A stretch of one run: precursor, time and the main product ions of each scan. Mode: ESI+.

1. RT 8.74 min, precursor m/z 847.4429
293.1192 6
313.2664 6
351.2495 13
727.3962 5
804.4730 5
807.5190 7
811.4642 23
812.4698 12
813.4676 8
827.4587 13
844.4353 6
844.4796 7
845.4759 8
847.4504 100

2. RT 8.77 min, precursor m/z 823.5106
181.0466 5
185.0448 5
226.9621 7
497.3080 11
569.3286 10
719.4753 8
735.4512 7
741.3737 5
747.4906 5
777.4601 6
806.5159 6
820.4925 6
821.5053 38
823.5176 100

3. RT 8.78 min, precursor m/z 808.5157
77.0423 11
331.1842 9
497.3105 23
498.3084 12
501.3706 9
549.2666 12
716.3997 13
804.4342 10
804.4983 16
805.4227 19
805.5054 100
806.4163 15
806.5059 33
808.5256 37

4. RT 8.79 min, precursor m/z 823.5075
301.0832 13
313.2726 7
349.2070 9
386.1885 8
497.3111 13
499.2617 7
681.4406 10
747.4658 7
775.4376 7
805.5091 10
819.4850 10
821.3947 8
821.5004 76
823.5131 100

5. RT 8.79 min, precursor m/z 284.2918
115.9641 5
116.1034 6
207.1394 5
243.2222 6
250.1608 5
257.0981 6
265.2504 4
268.2959 5
282.2794 5
284.2932 100

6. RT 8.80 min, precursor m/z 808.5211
183.1437 13
311.2538 14
312.2587 18
313.2712 18
346.1328 12
497.3088 33
549.2672 13
770.4473 22
804.4191 35
805.4233 100
805.5054 77
806.4283 66
806.5035 42
808.5258 56

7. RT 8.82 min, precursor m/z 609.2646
313.2721 5
435.2137 4
463.2177 5
477.2234 6
478.2374 4
522.2216 3
536.2330 4
537.2479 4
540.3394 4
550.2552 18
551.2574 10
591.2576 3
606.4487 4
609.2708 100

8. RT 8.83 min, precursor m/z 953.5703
207.0850 9
245.0007 9
259.1379 10
283.1007 9
339.1636 9
362.9217 10
381.2069 9
555.2855 9
561.2003 10
659.3569 12
899.1301 9
899.9240 9
950.5166 11
953.5773 100

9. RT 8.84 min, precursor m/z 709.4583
144.0614 1
267.1822 2
313.2722 2
314.2733 1
339.2661 2
427.7449 1
515.2422 1
596.4088 2
610.7380 1
629.6188 1
667.4208 3
668.4146 2
706.4533 2
709.4634 100

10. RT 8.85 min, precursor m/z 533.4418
105.0705 23
149.1330 7
218.1363 7
226.9468 8
253.1708 9
309.2173 7
372.3627 20
411.3678 12
504.8964 7
515.4274 13
530.3705 8
531.3887 9
531.8522 8
533.4435 100

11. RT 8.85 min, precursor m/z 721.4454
110.0289 7
123.0774 7
141.0865 7
173.0923 8
209.0080 7
242.9287 7
243.0857 12
438.0168 7
465.2089 9
465.3047 8
497.3104 10
568.4692 7
719.4330 8
721.4496 100

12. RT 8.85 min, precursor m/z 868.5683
239.2371 11
293.0472 12
313.2744 15
324.2575 10
463.1865 10
547.4355 16
585.4038 10
723.3397 11
824.5275 10
831.5286 11
865.5244 16
865.6226 18
866.5258 12
868.5765 100

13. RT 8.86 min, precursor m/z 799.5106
233.1578 21
239.2344 22
273.1919 23
313.2732 59
381.2273 22
497.3119 29
551.2738 20
619.4533 47
620.4570 37
621.4633 25
635.4513 20
637.4695 100
638.4711 45
797.5057 33

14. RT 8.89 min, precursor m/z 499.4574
105.0712 7
162.9482 6
209.0511 6
210.1112 7
214.0554 7
283.1708 6
338.3761 12
372.3652 15
373.3622 13
438.2706 6
496.2586 6
496.3295 6
497.8425 7
499.4595 100

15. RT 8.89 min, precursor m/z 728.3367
454.0155 13
485.2319 13
523.2635 13
530.2443 15
545.2812 13
616.3138 14
634.3170 63
635.3174 16
650.9224 13
651.3178 22
710.3306 100
711.3388 49
711.4832 13
728.3373 38

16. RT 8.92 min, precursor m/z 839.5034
201.0328 12
226.9512 9
313.2726 10
497.3055 30
498.3077 10
566.8865 11
569.3347 16
639.3686 12
669.4223 22
695.4356 9
805.5031 13
837.5211 10
837.5964 13
839.5092 100

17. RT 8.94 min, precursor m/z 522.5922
129.0719 9
157.0982 10
201.1232 9
243.1197 10
296.1005 9
308.8989 9
380.2165 11
383.7129 11
385.1019 9
389.2289 12
476.3019 10
485.3300 9
505.3971 12
522.5954 100

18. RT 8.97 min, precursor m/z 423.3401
140.9850 6
173.1526 7
216.9156 7
263.1029 7
313.2754 10
351.6864 8
366.6924 9
367.1384 7
383.2146 8
387.2297 7
389.1666 6
402.7323 6
421.2341 12
423.3431 100

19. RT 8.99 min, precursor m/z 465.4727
155.1539 6
159.1151 6
186.9525 6
207.1223 6
214.2013 7
238.2237 6
307.3203 6
338.3788 9
339.3838 9
367.1115 6
368.3861 7
381.3779 7
421.2352 6
465.4757 100

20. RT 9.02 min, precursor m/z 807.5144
178.0892 7
226.9469 8
229.9577 12
333.2093 10
452.1860 7
497.3090 15
498.3112 17
606.3593 7
737.4741 11
738.4608 9
803.4845 14
804.4895 8
805.5006 20
807.5231 100

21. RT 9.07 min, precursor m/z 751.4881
95.0881 11
295.0882 12
301.0973 19
313.2661 14
390.2784 11
405.1961 11
453.3720 12
469.2757 28
483.2605 29
541.3018 14
589.4831 19
673.5991 11
749.5466 22
751.4973 100

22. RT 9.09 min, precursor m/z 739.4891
203.0529 6
229.1498 8
275.1992 6
285.2430 13
309.2463 6
311.2611 12
385.2039 5
469.2753 16
479.3642 5
511.2883 27
512.3008 8
736.4956 63
737.4972 42
739.4946 100

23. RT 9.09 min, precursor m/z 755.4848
373.1168 17
413.2104 15
469.2756 33
485.2299 13
541.2999 24
583.3434 12
597.3624 12
611.3781 11
681.4133 11
751.4991 19
752.4968 19
753.4825 19
753.5168 12
755.4898 100

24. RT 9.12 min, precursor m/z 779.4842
469.2787 21
470.2830 7
651.4019 8
653.3862 18
691.4013 20
692.4084 10
693.4177 22
694.4274 10
707.4393 8
733.4521 26
734.4557 9
761.4885 7
777.4684 7
779.4886 100

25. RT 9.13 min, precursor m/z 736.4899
145.1000 18
152.1521 20
211.2063 21
382.3154 17
469.2752 40
479.3680 20
497.3174 20
511.2891 22
554.4407 21
559.4316 24
577.4391 21
716.4099 21
733.4132 18
736.4955 100

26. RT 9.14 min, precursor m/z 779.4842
313.2751 12
437.1781 11
469.2715 38
495.3125 14
601.4342 11
653.3887 24
655.4099 13
691.4037 25
693.4156 32
694.4327 12
733.4418 29
734.4422 20
761.4752 28
779.4880 100

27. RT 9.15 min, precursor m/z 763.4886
299.1390 31
309.2424 100
313.2708 47
347.2150 32
349.2314 31
351.2484 31
463.3428 56
505.3887 32
509.2703 31
509.3128 34
585.4507 38
603.4659 38
693.4175 40
761.4825 41

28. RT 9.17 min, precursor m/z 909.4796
226.9498 11
307.1632 9
384.2591 9
387.7230 9
499.2126 15
508.3005 9
546.3091 10
721.4606 9
726.5742 9
753.4015 11
905.4827 10
906.5099 15
907.4821 18
909.4871 100

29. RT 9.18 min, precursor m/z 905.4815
213.1743 37
226.9508 52
247.1672 37
249.0510 42
297.0980 40
393.2124 37
443.1630 42
455.7348 44
502.1993 38
568.3460 40
572.2524 39
694.4126 60
767.4907 96
905.4921 100

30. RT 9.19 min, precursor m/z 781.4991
357.1549 6
495.2951 7
497.2929 5
567.3134 17
568.3132 9
601.4425 6
603.4626 5
609.3599 7
610.3586 5
691.4271 5
761.4753 5
779.4939 56
779.5955 5
781.5075 100

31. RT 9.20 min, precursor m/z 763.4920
237.2237 27
311.2704 24
313.2723 26
425.1844 25
495.2910 36
503.3824 22
509.3081 23
510.2591 26
511.2904 42
586.4379 21
693.4141 100
694.4278 25
761.4854 28
763.4946 82

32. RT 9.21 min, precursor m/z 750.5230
97.0673 18
243.0940 25
257.1799 27
285.2437 21
313.2735 31
325.2693 21
385.1768 24
453.2218 25
457.2107 20
469.2767 24
587.4803 34
589.4831 21
611.3776 24
681.4200 100

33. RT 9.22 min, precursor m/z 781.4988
301.0911 4
313.2719 5
413.2114 4
495.2907 11
496.2968 6
554.3027 5
567.3134 13
568.3235 11
603.4503 5
609.3630 6
623.3790 6
624.3707 4
779.4913 26
781.5072 100

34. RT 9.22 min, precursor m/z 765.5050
293.2061 4
313.2684 5
495.2927 12
511.2932 11
512.2886 5
583.4442 4
585.4567 4
587.4758 5
604.4567 5
693.4149 10
694.4186 5
695.4449 4
763.4965 16
765.5106 100

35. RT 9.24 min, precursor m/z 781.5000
315.1040 2
373.1086 1
413.2151 3
495.2907 5
567.3129 10
568.3159 4
609.3591 3
610.3615 1
623.3771 3
637.3855 2
707.4307 2
763.4966 2
779.4886 3
781.5080 100

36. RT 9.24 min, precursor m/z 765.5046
309.2426 3
310.2440 2
311.2592 4
313.2769 4
495.2889 13
496.2914 3
497.2257 2
511.2865 19
512.2886 7
569.3232 2
693.4122 5
761.4730 2
763.5023 4
765.5109 100

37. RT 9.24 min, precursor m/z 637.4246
164.1571 13
226.9496 11
229.1375 12
257.1733 15
295.2280 11
317.2436 12
345.2385 10
383.2297 9
437.2979 9
493.3859 9
620.4229 15
635.4186 9
635.4888 9
637.4272 100

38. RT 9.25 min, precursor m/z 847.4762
230.9897 20
249.0022 18
349.2326 21
353.2659 25
527.2811 27
535.2819 24
743.4044 23
781.5044 87
782.5057 57
803.4823 26
813.4732 100
814.4843 35
829.4706 28
847.4830 29

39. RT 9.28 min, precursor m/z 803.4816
313.2741 57
333.1996 23
443.1853 29
469.1991 24
495.2915 39
497.3098 100
551.2806 24
593.3253 24
677.3860 35
717.4159 45
718.4109 37
719.4317 23
788.5028 20
803.4887 28

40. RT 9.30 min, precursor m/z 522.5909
149.1356 5
163.1086 5
174.0678 5
191.1774 5
228.9872 6
243.1791 6
264.9688 5
266.1686 5
424.4550 6
461.2362 5
477.8501 6
479.2736 5
520.5005 6
522.5961 100

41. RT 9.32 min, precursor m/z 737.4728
257.1747 15
285.2379 11
311.2560 31
325.2347 12
469.2768 10
493.3918 15
509.2718 10
510.2744 8
559.4341 11
561.4551 14
562.4553 6
723.5046 9
735.4743 10
737.4808 100

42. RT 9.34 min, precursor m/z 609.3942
184.1770 7
200.1823 6
295.2263 8
313.2758 7
345.2458 14
364.0530 6
364.2581 6
571.3058 9
576.9426 6
592.3889 7
606.5016 11
606.9731 6
607.5153 7
609.3996 100

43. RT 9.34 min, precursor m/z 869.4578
197.0915 13
252.9704 14
331.1531 13
655.2720 19
656.2736 19
657.2924 17
711.3317 15
725.3491 12
754.3682 14
784.3917 14
795.3924 56
796.4035 27
851.4592 16
869.4621 100

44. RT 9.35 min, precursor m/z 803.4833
226.9519 20
313.2782 18
329.1668 20
333.2073 20
497.3075 100
498.3123 31
521.3067 21
547.2506 19
551.2862 21
677.3766 21
717.4229 25
719.4429 26
787.4948 25
803.4899 68

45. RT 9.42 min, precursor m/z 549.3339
189.0534 5
213.1035 5
295.0815 4
295.2305 11
342.1758 5
477.9850 5
489.3637 5
525.8169 5
528.2976 5
538.9532 5
546.3350 6
547.2940 6
547.3513 13
549.3388 100

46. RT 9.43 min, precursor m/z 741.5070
151.1106 17
251.1994 14
258.1748 14
311.2587 100
312.2650 23
313.2699 15
325.2361 40
326.2371 13
465.3565 22
561.4522 74
562.4573 31
723.5058 15
737.4802 26
738.5022 15

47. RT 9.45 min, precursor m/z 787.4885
209.0111 9
313.2780 12
493.2812 13
495.2900 11
509.2651 10
523.3918 10
535.2838 10
624.4818 9
681.4124 12
682.4083 10
783.5087 31
784.5198 31
785.5214 10
787.4960 100

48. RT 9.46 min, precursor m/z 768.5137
311.2574 13
313.2770 12
496.2912 15
509.2622 16
510.2794 16
585.4492 20
589.4867 12
590.4853 12
604.4648 11
695.4249 22
764.4956 48
765.5043 100
766.5071 46
768.5190 10

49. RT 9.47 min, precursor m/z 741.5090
135.1203 15
251.1996 52
311.2570 66
312.2653 31
325.2371 65
326.2399 22
465.3590 19
559.4268 14
561.4507 100
562.4564 30
563.4591 18
737.4841 30
738.4782 22
739.4882 14

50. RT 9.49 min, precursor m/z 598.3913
211.1401 9
226.9524 13
290.2849 12
291.2928 11
399.2661 8
555.2914 9
577.5363 10
587.4245 9
587.8981 9
595.3761 14
595.7010 9
596.4099 12
596.5903 8
598.3973 100

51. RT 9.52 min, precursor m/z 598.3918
285.2408 22
362.9232 8
373.1789 18
439.3495 9
563.3432 8
578.5282 9
583.3823 11
587.4070 13
594.2247 9
595.3756 11
595.9246 9
596.4175 16
596.6575 11
598.3987 100

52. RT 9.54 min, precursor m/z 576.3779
144.0782 9
211.0732 10
291.1905 9
325.2424 13
332.7190 9
403.2637 13
552.3122 11
559.4421 10
561.4557 14
566.9052 10
573.4133 24
574.3256 10
574.4097 27
576.3832 100

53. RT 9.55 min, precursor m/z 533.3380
139.1457 7
243.1232 7
249.1015 7
261.9196 9
275.2047 7
319.3280 7
333.1874 7
467.8240 7
530.2248 7
530.3104 7
531.3926 13
531.4902 10
531.5344 8
533.3416 100

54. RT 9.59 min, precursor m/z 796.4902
174.0601 11
240.2433 10
311.9500 10
505.3984 9
517.9526 10
581.3689 10
607.3800 12
608.3813 14
735.5504 12
762.4810 9
792.6186 10
793.5146 16
794.4894 10
796.4971 100

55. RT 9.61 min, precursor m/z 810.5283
159.0878 12
313.2684 13
335.2174 14
375.2091 12
391.2441 12
453.2200 12
497.3066 25
510.2640 12
527.2694 16
553.2964 23
806.5080 16
807.5172 78
808.5309 44
810.5384 100

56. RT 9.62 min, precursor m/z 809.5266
226.9553 6
252.1986 6
269.2086 8
313.2742 5
336.2252 5
497.3077 13
553.2944 5
555.3238 5
722.4327 5
789.4728 5
805.4990 28
806.5038 17
807.5219 27
809.5359 100

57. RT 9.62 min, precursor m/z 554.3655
137.0970 11
147.9788 12
221.0473 11
223.0578 14
263.1333 11
264.1273 13
266.2889 14
269.0792 12
409.2201 15
428.2561 12
510.4391 12
543.3651 13
552.3516 12
554.3730 100

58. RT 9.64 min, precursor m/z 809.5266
251.1978 16
269.2125 16
270.2133 9
325.2338 12
475.3354 8
497.3070 27
498.3094 12
553.2858 11
720.4340 9
787.4944 10
805.5054 49
806.5057 48
806.7272 10
807.5214 100

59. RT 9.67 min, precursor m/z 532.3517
97.1008 7
170.8719 7
203.1610 8
233.1287 7
254.1431 8
360.3305 8
381.4114 10
390.2399 7
440.3703 8
521.3689 7
529.8822 7
530.3812 10
530.4737 7
532.3577 100

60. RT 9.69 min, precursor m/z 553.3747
142.9439 27
167.1107 26
214.1496 27
236.1436 34
276.1504 32
309.0961 30
388.3085 28
414.7384 29
456.3357 30
518.3294 27
550.5387 40
551.2344 28
551.3491 100
551.6319 30

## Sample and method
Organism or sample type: Cyanobacteria
Acquired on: maXis
Preparation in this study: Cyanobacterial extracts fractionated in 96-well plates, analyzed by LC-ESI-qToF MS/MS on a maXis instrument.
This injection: method: LC-ESI-qToF MS/MS, maXis
Project: Cyanobacteria
